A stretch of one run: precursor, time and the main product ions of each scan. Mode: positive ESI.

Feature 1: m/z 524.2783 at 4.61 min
m/z,rel. int.
245.115,100.0
171.149,60.8
425.211,47.7
342.182,37.7
217.133,32.3
455.264,31.8
120.079,22.5
376.684,22.5
425.711,21.6
472.293,19.7
427.270,18.1
199.144,15.2
246.118,14.6
358.212,14.4
508.241,14.2
195.114,12.6
456.268,11.3
227.102,9.6
377.188,9.5
486.271,8.9
343.183,8.8
209.092,8.3

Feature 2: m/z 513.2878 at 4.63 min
m/z,rel. int.
245.116,100.0
342.182,46.9
455.266,39.1
217.134,36.1
120.080,31.8
171.149,27.9
427.271,21.8
195.113,19.8
472.293,17.1
358.214,13.3
246.122,11.4
343.185,10.7
456.270,10.7
126.054,10.1
209.092,9.1
167.118,8.3
486.272,7.8
233.165,7.0
181.097,7.0
227.104,7.0
199.144,6.8
428.275,6.3

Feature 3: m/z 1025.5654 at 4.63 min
m/z,rel. int.
827.429,100.0
1025.564,63.5
828.432,43.7
781.460,42.0
583.324,32.2
782.463,17.9
829.434,10.7
455.265,10.4
584.327,10.2
653.401,8.5
342.181,7.5
245.113,6.0
373.172,5.3
783.466,4.4
682.392,4.0
654.404,3.8
355.161,3.4
486.268,3.3
472.292,3.2
555.331,2.9
456.268,2.6
810.404,2.2

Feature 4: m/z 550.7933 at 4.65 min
m/z,rel. int.
230.113,100.0
337.223,41.6
155.081,31.3
136.075,30.4
183.149,28.9
217.133,25.1
365.218,23.0
213.087,20.8
235.144,20.1
252.134,18.0
245.128,17.5
231.116,11.2
240.171,10.4
263.139,10.2
399.202,9.5
338.227,8.3
133.060,6.9
366.222,5.1
484.291,3.3
120.079,3.3
360.193,3.3
184.151,3.3

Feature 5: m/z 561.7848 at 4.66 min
m/z,rel. int.
230.113,100.0
136.075,54.6
337.223,40.1
217.133,35.1
235.145,32.7
365.218,28.7
155.081,22.3
183.148,22.0
245.128,20.2
213.087,16.8
252.134,16.6
231.117,12.6
263.140,12.3
338.227,9.1
399.204,8.9
240.170,7.8
236.147,6.2
137.078,6.0
366.219,6.0
218.136,5.4
430.716,5.0
527.296,4.9

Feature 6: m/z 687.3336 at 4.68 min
m/z,rel. int.
229.154,100.0
217.082,25.0
212.103,21.0
534.219,20.1
440.250,15.3
230.158,12.6
167.081,10.5
309.145,8.3
288.120,8.0
189.087,6.7
185.092,6.4
647.303,6.3
535.223,6.1
516.209,5.9
314.150,4.4
184.108,4.3
343.198,4.3
441.251,4.0
183.148,3.7
195.076,3.5
171.076,3.4
419.193,3.2

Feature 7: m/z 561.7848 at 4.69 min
m/z,rel. int.
230.114,100.0
136.075,51.1
337.224,40.2
235.144,36.6
217.133,33.6
365.218,27.9
183.149,23.6
155.081,21.6
245.130,21.1
213.088,20.8
252.135,14.7
231.116,12.3
263.138,11.1
399.204,8.3
338.226,8.1
137.078,7.1
240.172,6.9
236.148,6.9
366.221,6.4
218.137,5.3
133.060,5.1
360.193,4.5

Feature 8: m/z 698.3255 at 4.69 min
m/z,rel. int.
229.155,100.0
217.082,33.3
212.103,19.5
440.250,14.8
230.158,14.1
534.220,13.7
288.120,10.9
189.088,8.5
167.081,7.9
185.092,6.4
309.148,6.1
441.251,5.6
554.768,5.6
183.148,5.2
462.233,5.1
171.076,5.0
647.304,4.9
184.108,4.3
535.226,4.2
343.198,4.0
218.086,3.6
516.211,3.5

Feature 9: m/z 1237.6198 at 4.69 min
m/z,rel. int.
1100.576,100.0
594.324,60.8
1101.578,60.1
440.250,35.7
934.413,30.7
1102.583,21.3
595.327,19.7
935.419,18.5
838.445,18.0
365.219,16.5
229.154,14.2
441.251,9.1
212.103,8.9
839.446,8.6
871.473,8.6
337.225,8.4
916.404,8.2
821.331,7.3
230.113,6.9
534.221,6.6
609.336,6.5
1103.583,6.3

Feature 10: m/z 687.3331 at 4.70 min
m/z,rel. int.
229.154,100.0
217.082,27.3
534.219,21.1
212.103,20.8
440.250,13.1
167.081,12.6
230.158,11.6
309.145,8.8
288.120,8.6
185.092,7.6
189.086,7.4
516.210,6.7
647.302,6.1
535.223,5.7
184.107,4.8
343.197,4.6
314.149,4.5
171.076,4.2
183.149,4.0
195.076,3.7
441.253,3.4
326.173,3.3

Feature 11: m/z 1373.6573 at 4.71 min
m/z,rel. int.
1373.658,100.0
934.414,69.9
440.250,63.8
935.417,32.4
229.154,25.5
441.253,15.2
916.404,14.9
821.330,12.4
212.102,12.1
553.335,11.1
534.220,10.8
1145.510,8.4
936.420,8.4
647.305,8.2
917.407,7.1
906.419,6.6
1146.510,5.0
822.339,4.0
1086.546,3.8
554.337,3.7
619.274,3.7
755.390,3.6

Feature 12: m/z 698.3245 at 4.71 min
m/z,rel. int.
229.155,100.0
217.082,33.1
212.104,14.5
440.252,14.0
534.219,13.3
230.159,11.9
288.118,9.7
189.086,8.5
309.146,7.5
167.082,6.7
184.108,6.4
185.091,6.0
647.306,5.4
554.770,5.2
462.231,5.1
183.149,5.1
218.086,4.7
516.209,4.5
171.075,3.9
441.255,3.9
555.263,3.8
217.132,3.3

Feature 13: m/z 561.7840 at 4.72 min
m/z,rel. int.
230.114,100.0
136.075,69.9
217.133,44.1
337.224,41.9
235.144,37.8
183.148,26.3
365.220,26.1
213.086,22.9
155.081,22.4
245.129,20.3
252.135,19.2
231.117,16.4
263.139,14.2
120.080,9.2
338.227,8.6
240.171,8.5
133.059,8.1
399.201,6.6
236.148,6.2
137.078,6.1
211.146,5.9
527.296,5.8

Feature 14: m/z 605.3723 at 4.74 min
m/z,rel. int.
169.132,100.0
217.133,83.9
185.165,81.7
229.155,77.2
476.258,71.1
363.178,70.0
197.128,62.3
245.128,55.1
183.149,54.9
211.145,53.9
110.070,43.8
407.204,42.7
116.070,40.1
251.149,39.1
226.118,37.7
337.226,31.9
223.155,31.3
213.159,30.7
215.137,28.8
244.131,28.8
136.074,26.7
230.116,24.6

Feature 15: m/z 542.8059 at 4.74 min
m/z,rel. int.
263.140,100.0
360.190,86.7
197.127,49.9
296.198,31.5
230.114,31.2
169.133,29.4
212.101,23.6
331.160,21.5
244.129,19.7
264.142,18.7
361.193,16.5
183.148,12.9
195.114,12.2
395.260,12.2
119.079,12.0
199.110,11.1
211.140,10.6
155.080,10.5
397.248,10.2
496.311,9.2
280.166,9.0
254.163,8.9

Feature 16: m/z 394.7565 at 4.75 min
m/z,rel. int.
237.135,100.0
166.062,50.0
229.154,43.2
350.219,40.8
220.109,38.3
261.133,32.2
376.198,31.7
110.069,28.5
233.136,18.5
245.128,18.1
209.139,17.4
217.134,15.1
251.149,14.5
136.074,14.1
164.117,13.7
223.154,11.4
238.136,11.0
211.142,10.5
183.148,10.3
351.220,9.9
120.079,9.1
279.144,8.7

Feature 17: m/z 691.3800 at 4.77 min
m/z,rel. int.
244.129,100.0
229.154,50.1
215.138,29.9
217.134,25.7
245.127,23.7
226.157,15.5
233.095,15.4
147.076,13.2
213.125,10.2
230.155,8.5
185.091,8.4
110.070,8.4
318.147,8.2
230.111,7.6
169.134,7.3
437.218,7.3
634.426,7.3
183.147,7.1
527.284,7.1
227.100,7.0
211.144,6.8
200.143,6.5

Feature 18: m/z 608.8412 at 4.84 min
m/z,rel. int.
229.154,100.0
217.133,86.0
245.128,48.5
226.154,43.7
116.068,33.1
183.147,31.3
211.143,30.1
364.163,27.0
233.096,23.4
136.074,22.3
477.241,21.1
389.221,19.2
408.191,19.1
110.069,19.0
230.116,18.7
226.116,14.5
200.140,13.9
488.286,13.9
185.091,13.4
244.132,12.5
326.210,12.5
167.079,12.1

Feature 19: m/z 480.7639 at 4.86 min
m/z,rel. int.
226.120,100.0
136.074,88.7
217.135,70.7
245.128,66.3
155.081,63.6
120.079,58.3
183.145,58.0
399.206,46.4
244.133,43.8
235.143,42.0
211.146,41.0
325.185,39.2
229.154,36.4
337.223,35.8
110.070,29.9
169.133,28.7
198.128,26.7
116.069,24.4
127.085,23.1
252.136,23.0
263.140,20.7
197.130,19.0

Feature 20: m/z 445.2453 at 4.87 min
m/z,rel. int.
136.075,100.0
229.155,93.7
217.133,73.4
245.128,51.6
155.081,49.2
235.144,40.6
286.176,31.8
383.228,29.6
399.202,24.2
230.156,15.9
183.149,12.8
218.137,12.5
120.080,12.3
263.143,10.5
127.085,10.0
137.078,9.9
252.135,9.9
110.071,8.8
384.229,8.8
337.223,8.5
302.151,7.6
233.128,6.9

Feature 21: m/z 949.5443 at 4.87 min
m/z,rel. int.
213.123,100.0
653.362,13.6
214.126,10.3
453.244,6.8
654.366,5.9
340.163,5.5
226.116,5.2
933.534,5.2
638.352,4.9
527.282,4.8
312.192,3.9
197.128,3.7
296.198,3.7
636.353,3.3
635.348,3.1
934.546,2.9
834.464,2.8
440.253,2.6
244.131,2.5
625.373,2.5
215.135,2.5
116.068,2.3

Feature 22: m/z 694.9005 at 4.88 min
m/z,rel. int.
244.130,100.0
215.139,61.4
229.154,32.0
245.119,30.5
212.103,28.3
211.141,18.7
693.392,16.5
147.074,16.2
227.102,14.7
110.071,13.7
217.134,13.4
183.150,13.0
422.187,12.6
230.114,11.7
422.240,11.3
310.213,11.2
450.178,10.4
226.120,10.4
581.318,9.1
342.176,8.7
325.190,8.6
580.307,8.1

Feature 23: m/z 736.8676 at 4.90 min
m/z,rel. int.
213.123,100.0
183.148,27.7
211.145,23.8
229.154,21.0
212.103,20.9
244.128,18.3
328.221,18.0
245.125,16.6
230.115,16.1
214.125,13.9
496.317,13.1
539.315,13.0
217.083,12.5
217.134,12.5
200.138,12.1
263.143,11.2
197.125,11.1
215.141,10.4
638.355,9.4
116.070,9.0
228.130,8.5
337.221,8.2

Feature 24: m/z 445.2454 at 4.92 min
m/z,rel. int.
136.075,100.0
229.155,73.8
217.133,55.7
155.081,35.4
245.128,33.6
235.144,26.5
286.176,24.4
383.229,19.5
399.202,15.9
127.085,13.5
230.158,9.1
137.078,8.5
263.138,8.4
218.136,8.1
120.079,6.5
302.150,6.5
183.149,5.3
246.132,5.2
384.233,4.5
236.148,3.9
400.206,3.8
233.128,3.8

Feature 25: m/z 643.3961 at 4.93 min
m/z,rel. int.
244.130,100.0
229.155,73.6
325.188,27.5
226.119,24.1
217.135,23.0
245.132,20.0
147.076,19.9
438.271,16.7
634.390,15.6
169.133,12.6
183.148,12.4
387.240,12.0
230.158,10.6
197.128,9.9
211.145,9.4
351.204,9.1
227.104,8.7
213.160,8.2
268.165,7.9
583.329,7.5
266.114,7.2
218.137,6.8

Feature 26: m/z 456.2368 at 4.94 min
m/z,rel. int.
136.075,100.0
229.156,26.0
235.145,24.8
217.135,19.1
405.214,17.2
439.195,14.3
245.129,14.1
120.079,13.0
383.231,8.4
292.130,8.4
137.078,8.4
119.046,6.2
286.174,6.2
155.081,5.7
218.138,5.7
263.139,5.3
110.070,5.2
169.098,5.0
199.109,4.8
219.145,4.5
227.104,4.2
229.123,4.1

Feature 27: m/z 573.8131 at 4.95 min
m/z,rel. int.
171.149,100.0
455.265,84.7
227.102,83.4
344.182,80.9
474.745,80.7
342.182,69.4
199.107,63.4
245.128,61.1
217.133,49.0
472.292,47.2
475.247,38.3
199.143,36.6
229.118,36.5
427.270,32.1
120.080,30.5
426.217,29.5
456.269,28.0
555.327,26.7
486.271,25.0
358.213,23.0
195.113,19.9
343.185,18.8

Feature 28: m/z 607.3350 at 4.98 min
m/z,rel. int.
230.115,100.0
337.226,21.8
155.081,18.1
365.221,16.8
185.164,15.5
136.075,15.1
213.160,14.5
183.150,13.8
217.132,13.3
213.086,13.1
245.129,12.3
231.117,11.6
252.134,10.7
594.326,8.6
399.204,6.0
211.146,5.8
120.079,5.6
562.265,5.4
408.189,4.9
581.353,4.7
233.128,4.7
338.228,4.5

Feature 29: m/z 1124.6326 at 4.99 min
m/z,rel. int.
926.496,100.0
1124.632,90.3
781.458,53.1
927.499,51.0
583.322,42.7
782.461,23.8
928.501,14.4
584.326,13.3
455.265,12.3
472.239,10.4
344.181,9.9
342.181,9.6
653.401,8.7
682.390,6.1
783.465,5.6
454.228,5.0
585.328,4.2
472.289,4.2
654.403,4.1
555.329,3.7
486.270,3.4
456.268,3.1

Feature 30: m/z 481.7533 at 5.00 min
m/z,rel. int.
120.079,100.0
227.103,76.0
217.133,45.1
245.128,39.1
199.107,27.2
326.172,27.2
223.108,19.2
471.222,16.9
121.082,12.5
298.173,10.2
228.106,8.4
374.170,7.3
246.132,7.0
143.116,6.8
169.097,6.6
327.174,6.5
218.137,6.4
183.112,5.9
342.181,5.8
171.110,5.5
268.165,5.1
141.100,5.0

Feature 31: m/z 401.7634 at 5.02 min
m/z,rel. int.
251.149,100.0
364.235,52.8
166.061,49.6
229.155,41.5
110.070,30.8
234.123,29.9
223.153,25.9
376.198,20.8
178.134,18.4
261.135,17.3
279.144,15.0
249.099,14.9
233.140,13.1
221.102,12.2
252.153,11.3
211.145,10.8
183.151,10.1
365.237,6.5
230.159,5.9
235.130,5.8
377.204,5.6
111.075,5.3

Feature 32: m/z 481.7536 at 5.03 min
m/z,rel. int.
120.079,100.0
227.101,87.0
199.104,46.9
229.155,44.2
217.135,37.5
245.125,36.9
326.172,30.6
223.104,22.9
143.116,19.5
228.109,19.3
183.151,18.2
169.134,16.6
251.155,16.1
461.290,15.0
121.083,14.2
223.154,13.1
471.232,12.7
235.113,12.4
397.239,12.0
370.213,11.8
473.235,11.7
141.101,11.5

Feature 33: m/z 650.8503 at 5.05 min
m/z,rel. int.
230.114,100.0
201.123,46.9
337.224,34.5
300.191,22.8
183.149,22.6
173.129,22.0
365.221,21.5
594.323,14.9
217.133,14.4
609.339,13.9
245.127,13.8
155.080,13.2
244.131,12.8
231.115,12.8
229.155,12.3
213.087,12.3
136.075,11.3
399.199,8.9
252.133,8.2
133.058,7.1
338.226,6.2
261.124,6.1

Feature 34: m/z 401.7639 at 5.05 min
m/z,rel. int.
251.151,100.0
364.236,52.5
166.060,50.0
229.155,42.7
223.158,40.2
110.071,34.4
249.097,31.7
234.123,27.3
261.136,22.6
376.189,20.3
183.150,18.8
221.102,18.5
362.180,16.3
233.140,15.7
252.151,15.6
211.146,15.4
365.236,14.6
178.135,13.9
334.188,11.8
230.158,11.5
136.073,10.5
279.144,9.9

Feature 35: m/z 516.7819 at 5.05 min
m/z,rel. int.
171.076,100.0
219.080,95.0
116.069,83.5
348.202,74.1
110.071,70.2
183.147,59.3
251.150,53.0
211.143,52.9
392.227,50.3
461.288,41.0
279.143,37.5
223.154,29.9
120.077,28.5
229.153,22.8
245.122,22.5
261.137,21.4
217.134,20.3
344.130,19.8
247.073,19.0
172.081,18.8
462.287,18.0
342.180,17.4

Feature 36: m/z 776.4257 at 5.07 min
m/z,rel. int.
245.114,100.0
583.323,35.0
230.114,23.1
725.419,16.6
455.268,13.4
296.196,12.0
331.162,11.9
244.128,11.8
197.128,10.8
229.155,10.2
584.327,9.9
726.425,9.7
217.132,9.7
246.117,9.0
707.407,9.0
626.350,8.6
342.180,7.8
169.131,7.5
183.147,6.4
215.139,6.3
555.328,6.3
397.243,5.9

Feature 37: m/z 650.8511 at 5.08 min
m/z,rel. int.
230.115,100.0
183.148,57.0
201.123,54.9
244.129,51.8
229.156,47.4
365.221,44.9
173.128,44.5
337.223,42.8
300.193,38.7
217.131,30.4
212.104,30.1
245.124,29.5
86.097,29.4
169.133,27.5
213.086,27.1
227.105,26.8
211.146,25.3
186.126,24.6
263.139,24.2
609.348,24.2
562.257,23.3
155.080,22.7

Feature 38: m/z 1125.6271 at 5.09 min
m/z,rel. int.
1125.634,100.0
927.485,51.8
588.302,39.7
344.180,35.9
594.320,25.7
926.501,25.3
782.454,24.6
928.491,22.8
781.457,22.3
537.340,21.5
584.312,17.4
659.336,16.1
589.308,16.0
365.218,14.4
244.129,12.0
583.324,11.1
783.448,10.3
585.318,10.0
488.251,9.4
455.260,9.3
653.402,8.1
1122.641,7.5

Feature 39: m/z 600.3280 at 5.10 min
m/z,rel. int.
337.223,100.0
329.184,79.2
217.133,66.5
583.324,55.6
171.112,53.4
136.074,52.7
245.127,49.6
212.102,48.9
183.148,48.8
365.217,48.5
455.265,42.4
199.109,37.1
143.117,37.1
155.081,36.2
235.142,35.3
344.181,34.0
342.183,34.0
227.101,32.0
312.153,24.4
230.115,23.3
252.134,23.3
472.292,22.0

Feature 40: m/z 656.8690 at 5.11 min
m/z,rel. int.
230.113,100.0
244.130,33.3
337.226,32.9
183.149,28.1
213.159,25.0
229.152,20.8
245.125,20.0
365.216,18.9
217.132,17.8
213.087,17.4
312.227,16.2
155.081,13.9
310.209,13.6
226.120,13.5
211.145,13.2
185.162,13.2
235.146,12.7
201.126,12.1
609.337,12.0
197.129,10.7
215.141,10.4
227.104,10.0

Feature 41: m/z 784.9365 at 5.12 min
m/z,rel. int.
245.114,100.0
583.324,31.2
230.114,29.6
725.419,24.9
296.197,14.1
331.161,13.9
246.118,12.9
707.410,12.5
726.423,11.6
626.352,10.0
197.129,10.0
584.328,9.8
395.266,9.4
455.263,9.2
708.406,7.3
355.162,6.8
342.179,6.8
496.315,6.1
397.244,6.0
472.293,5.1
608.339,4.6
231.117,4.6

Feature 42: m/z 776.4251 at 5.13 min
m/z,rel. int.
245.113,100.0
583.323,31.7
230.113,19.8
725.417,17.9
296.195,14.6
584.326,12.9
455.264,12.4
246.116,12.2
197.128,12.1
342.181,11.6
331.161,11.5
626.352,10.6
395.266,9.1
707.408,8.9
355.161,7.3
726.419,7.2
496.314,6.4
397.246,6.0
472.291,5.7
555.327,5.5
169.133,5.4
608.339,5.3

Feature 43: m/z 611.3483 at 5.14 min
m/z,rel. int.
245.114,100.0
197.128,28.6
296.197,26.8
583.324,20.8
455.266,16.4
342.182,15.6
169.133,14.1
395.265,13.7
246.118,10.7
427.270,8.3
492.317,7.3
584.327,7.3
217.133,6.1
120.080,5.9
355.162,5.6
358.212,5.4
472.291,5.3
209.093,5.2
555.328,4.9
195.111,4.7
201.124,4.2
297.201,4.0

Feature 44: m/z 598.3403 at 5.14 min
m/z,rel. int.
337.223,100.0
217.133,98.0
329.181,95.3
199.106,92.1
344.181,87.7
227.103,83.2
229.154,80.6
212.103,77.3
583.321,75.3
245.127,73.7
365.218,72.4
183.147,70.1
342.180,61.2
136.075,59.7
235.145,52.5
399.201,48.6
120.078,46.8
252.135,45.8
143.116,40.8
155.082,40.6
232.131,36.9
455.262,34.6

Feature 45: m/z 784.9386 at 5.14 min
m/z,rel. int.
245.114,100.0
230.113,28.9
583.322,24.6
725.415,23.1
229.153,21.4
211.146,15.9
331.162,14.9
244.130,12.3
296.199,11.6
726.432,11.2
215.138,11.1
707.406,10.8
355.157,10.5
197.128,9.9
455.266,9.4
555.338,9.2
584.325,9.0
342.181,8.9
395.261,8.2
246.118,8.2
443.233,8.0
472.295,7.5

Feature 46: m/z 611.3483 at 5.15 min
m/z,rel. int.
245.114,100.0
197.128,36.3
296.197,26.9
583.322,22.7
342.182,20.9
169.133,17.9
455.265,16.3
395.264,13.7
246.118,13.0
120.080,9.5
472.292,9.1
427.271,8.9
217.133,8.8
492.319,7.8
555.324,6.8
584.327,6.4
195.113,6.3
148.060,5.3
355.160,5.2
209.092,5.1
201.123,4.9
456.268,4.9

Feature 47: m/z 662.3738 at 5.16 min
m/z,rel. int.
245.114,100.0
229.154,25.9
583.323,25.1
397.244,24.4
496.311,19.7
342.182,17.1
298.176,15.9
246.118,15.2
197.127,14.3
455.262,13.6
199.106,10.4
169.133,9.7
296.199,9.3
185.162,7.9
230.115,7.8
584.324,7.6
297.189,7.0
497.317,7.0
244.130,6.6
468.319,6.3
355.161,6.1
217.134,5.9

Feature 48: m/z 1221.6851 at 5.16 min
m/z,rel. int.
1221.685,100.0
827.428,64.0
828.427,27.1
583.323,21.7
977.583,17.5
978.581,14.4
296.197,10.6
849.519,10.0
584.326,8.3
1025.560,8.1
455.265,7.8
395.265,7.3
492.317,7.0
829.430,6.3
1026.570,5.6
781.462,5.5
342.181,5.2
736.446,4.9
850.526,4.2
979.593,4.2
229.156,3.6
926.506,3.6

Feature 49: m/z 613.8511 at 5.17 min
m/z,rel. int.
245.113,100.0
197.130,35.9
296.195,28.1
583.324,27.0
201.123,24.2
342.182,23.8
212.101,20.8
455.266,18.4
169.132,17.6
229.155,14.8
246.121,13.2
183.149,13.1
227.102,12.8
211.143,12.5
120.078,12.1
195.113,11.7
584.325,10.9
427.267,10.9
395.266,10.2
217.134,9.3
358.211,9.0
230.114,8.9

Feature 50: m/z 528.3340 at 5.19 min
m/z,rel. int.
229.154,100.0
251.148,40.7
211.143,27.9
215.138,26.6
183.151,26.5
504.295,26.3
223.155,25.5
245.121,17.8
155.083,16.4
230.155,15.6
461.287,13.3
120.081,13.2
110.071,12.6
308.197,12.0
342.181,11.7
136.076,11.2
169.132,10.1
272.162,9.8
184.151,9.2
217.134,9.2
235.151,9.2
505.286,9.1

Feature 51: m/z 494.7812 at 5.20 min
m/z,rel. int.
136.073,100.0
155.080,90.0
217.133,78.9
183.148,75.1
245.130,55.2
399.206,50.1
235.143,39.9
337.226,33.2
211.144,32.0
252.134,27.8
263.135,27.5
251.153,24.2
110.071,24.2
229.160,22.7
223.158,21.1
240.173,20.9
371.193,20.9
482.299,20.4
400.206,19.6
226.122,17.8
233.131,17.8
348.206,17.1

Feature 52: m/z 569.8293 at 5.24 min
m/z,rel. int.
245.117,100.0
342.181,58.5
455.266,56.5
358.204,49.3
185.164,47.7
217.132,45.8
213.159,40.0
472.294,34.5
427.270,33.1
120.079,32.5
227.103,27.3
199.109,26.8
171.149,24.3
456.265,22.6
229.154,20.8
243.133,18.9
195.114,18.3
343.184,17.1
486.269,16.2
555.325,12.5
199.142,12.0
101.070,11.8

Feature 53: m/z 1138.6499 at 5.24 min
m/z,rel. int.
1138.647,100.0
940.513,58.7
827.427,45.4
583.324,38.4
781.460,35.4
941.516,30.1
894.544,20.0
828.437,17.2
782.465,14.7
584.324,14.2
455.266,11.5
895.542,10.9
653.402,9.5
766.476,9.2
358.198,7.9
342.183,7.7
942.522,7.4
926.488,6.6
486.262,6.2
682.387,6.0
829.434,5.8
472.290,5.7

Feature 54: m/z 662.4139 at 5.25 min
m/z,rel. int.
244.129,100.0
147.076,19.3
211.144,16.0
229.156,11.9
245.130,11.4
223.156,10.5
251.150,10.1
227.101,7.7
183.148,6.7
461.290,6.5
421.277,6.1
520.346,5.8
310.214,5.6
308.199,5.3
169.135,4.4
230.113,4.3
633.438,3.7
136.075,3.1
261.121,3.0
130.048,2.9
217.134,2.8
423.298,2.8

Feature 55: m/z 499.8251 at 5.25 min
m/z,rel. int.
229.155,100.0
185.165,41.2
217.133,40.4
155.080,37.0
245.128,31.0
136.074,29.4
213.160,27.8
383.230,26.8
286.176,24.3
183.149,17.1
261.124,14.1
211.145,12.3
230.160,12.1
120.079,11.8
233.130,9.3
251.152,8.8
110.069,7.7
399.203,7.5
127.086,7.4
337.221,6.9
302.150,6.7
223.157,6.1

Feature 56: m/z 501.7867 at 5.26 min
m/z,rel. int.
229.154,100.0
217.133,48.1
185.164,46.0
245.129,32.7
155.081,31.9
136.075,31.2
286.176,28.6
383.229,26.8
213.159,25.5
183.148,16.2
399.202,13.3
261.123,13.0
230.159,12.2
120.079,10.7
233.129,10.3
127.085,10.1
211.144,10.0
218.135,8.6
358.213,7.9
246.130,7.6
86.095,7.1
302.151,6.7

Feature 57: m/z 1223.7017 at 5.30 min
m/z,rel. int.
1223.699,100.0
926.496,95.0
880.527,59.6
927.501,46.7
583.324,46.2
881.531,33.0
752.468,20.2
584.324,15.2
455.266,13.9
928.503,13.3
472.240,12.2
344.182,12.2
342.182,12.1
1025.563,11.2
682.393,9.5
753.471,9.1
882.536,7.7
639.387,7.4
1026.563,7.2
472.293,5.1
395.266,5.1
555.333,5.0

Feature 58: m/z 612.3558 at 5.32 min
m/z,rel. int.
171.150,100.0
199.143,98.1
344.182,86.3
227.103,75.6
583.323,67.2
245.128,66.2
199.106,56.4
455.262,47.5
342.180,41.4
217.133,39.6
584.329,38.8
427.271,38.6
229.156,29.8
229.121,29.0
358.212,23.9
345.182,22.3
197.129,21.8
456.267,20.7
195.110,19.2
183.149,18.9
211.142,18.4
326.171,18.2

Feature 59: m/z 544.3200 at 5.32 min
m/z,rel. int.
155.080,100.0
229.156,88.0
127.086,83.7
116.068,81.2
173.126,56.9
348.203,56.1
211.108,52.7
183.149,51.8
383.228,48.9
110.069,48.4
245.128,47.1
251.149,44.8
461.290,44.1
392.228,36.0
279.147,35.7
211.143,34.2
201.121,33.9
453.212,26.0
217.135,23.4
454.198,23.3
223.155,21.3
136.076,20.5

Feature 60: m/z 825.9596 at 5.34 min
m/z,rel. int.
344.182,100.0
583.325,48.7
725.418,39.6
227.103,37.7
230.113,31.8
296.197,27.4
707.410,21.6
584.326,18.8
345.186,18.1
331.161,17.6
199.107,17.4
626.351,15.6
395.265,15.3
726.421,15.2
197.128,14.0
455.265,13.8
708.407,13.5
229.117,12.0
342.180,11.5
608.339,10.4
245.126,9.3
496.312,8.3

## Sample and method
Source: Staphylococcus aureus
Mass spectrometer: impact
Run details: time: 1.50 h; strain: D712; medium: CA-MHB; method: positive polarity, MS2
Dataset: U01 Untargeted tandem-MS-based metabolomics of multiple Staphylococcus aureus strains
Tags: staphylococcus aureus, Tandem-MS, MS/MS, Untargeted
Repository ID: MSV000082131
